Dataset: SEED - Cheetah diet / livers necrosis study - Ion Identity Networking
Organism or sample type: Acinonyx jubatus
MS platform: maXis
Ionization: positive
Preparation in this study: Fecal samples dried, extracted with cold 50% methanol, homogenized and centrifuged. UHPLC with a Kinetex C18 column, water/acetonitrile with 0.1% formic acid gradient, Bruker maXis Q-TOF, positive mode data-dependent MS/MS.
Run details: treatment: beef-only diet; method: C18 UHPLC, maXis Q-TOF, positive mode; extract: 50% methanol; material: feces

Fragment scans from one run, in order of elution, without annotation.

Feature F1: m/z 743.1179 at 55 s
above 50% of base peak	622.0309
15-50%	105.0694, 122.0958, 623.0307
below 15%	540.0031, 621.7961, 621.9446, 624.0331, 644.0093

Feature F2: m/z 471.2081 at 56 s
above 50% of base peak	195.0762, 223.0718
below 15%	132.0654, 166.0513, 173.0949, 196.0784, 224.0744, 232.1429, 322.1221

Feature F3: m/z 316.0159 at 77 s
above 50% of base peak	210.9747, 228.9856, 246.9948, 265.0064
15-50%	105.0344, 149.0601, 283.0187
below 15%	91.0541, 136.0592, 150.0605, 155.0163, 211.9720, 248.9871, 266.0077, 267.0013, 285.9842

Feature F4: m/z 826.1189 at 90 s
above 50% of base peak	622.0287
15-50%	188.0706
below 15%	189.0772, 205.0966, 206.0966, 621.8934, 621.9414, 623.0363, 624.0402

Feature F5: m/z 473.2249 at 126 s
above 50% of base peak	195.0770, 223.0713
15-50%	294.1443
below 15%	116.0704, 129.1031, 136.0606, 140.0729, 196.0771, 224.0764, 232.1450, 295.1484, 322.1327

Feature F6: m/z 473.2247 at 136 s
above 50% of base peak	195.0772, 223.0718
15-50%	116.0707
below 15%	117.0739, 122.0599, 166.0493, 179.0875, 196.0782, 213.0849, 215.1384, 224.0753, 232.1436, 241.0854, 260.1421, 294.1446, 295.1519, 322.1411, 323.1426

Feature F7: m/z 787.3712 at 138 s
above 50% of base peak	787.3766
15-50%	690.3138
below 15%	231.1305, 328.1519, 425.2021, 426.2015, 558.2843, 559.2747, 622.0234, 655.3342, 656.3416, 691.3328

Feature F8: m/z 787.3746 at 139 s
above 50% of base peak	787.3723
15-50%	231.1347, 655.3256
below 15%	142.0486, 211.1075, 328.1526, 332.1778, 363.1754, 425.2077, 445.2312, 558.2789, 559.2848, 656.3206, 690.3278, 691.3332

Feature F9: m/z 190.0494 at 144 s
above 50% of base peak	162.0554
15-50%	116.0511, 144.0458
below 15%	84.9586, 105.0662

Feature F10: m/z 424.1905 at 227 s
above 50% of base peak	180.1023
15-50%	303.1698
below 15%	124.0761, 136.0746, 181.1053, 191.1045, 304.1718

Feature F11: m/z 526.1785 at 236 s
above 50% of base peak	485.1517, 503.1634
15-50%	504.1653
below 15%	196.9455, 369.1713, 375.1802, 387.1854, 388.1896, 405.1965, 406.1994, 423.2042, 467.1386, 486.1545, 487.1540, 505.1646, 506.1631, 521.1711

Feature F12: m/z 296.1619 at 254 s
above 50% of base peak	124.0766
15-50%	125.0834, 164.0712, 211.1216, 225.1372, 285.1605
below 15%	96.0800, 105.0721, 106.0647, 110.0614, 122.0626, 126.0891, 136.0739, 165.0703, 180.1032, 198.1150, 212.1302, 223.1185, 226.1416, 265.1349, 266.1413, 269.1324, 270.1371, 271.1451, 282.1367, 283.1439, 284.1491, 286.1674
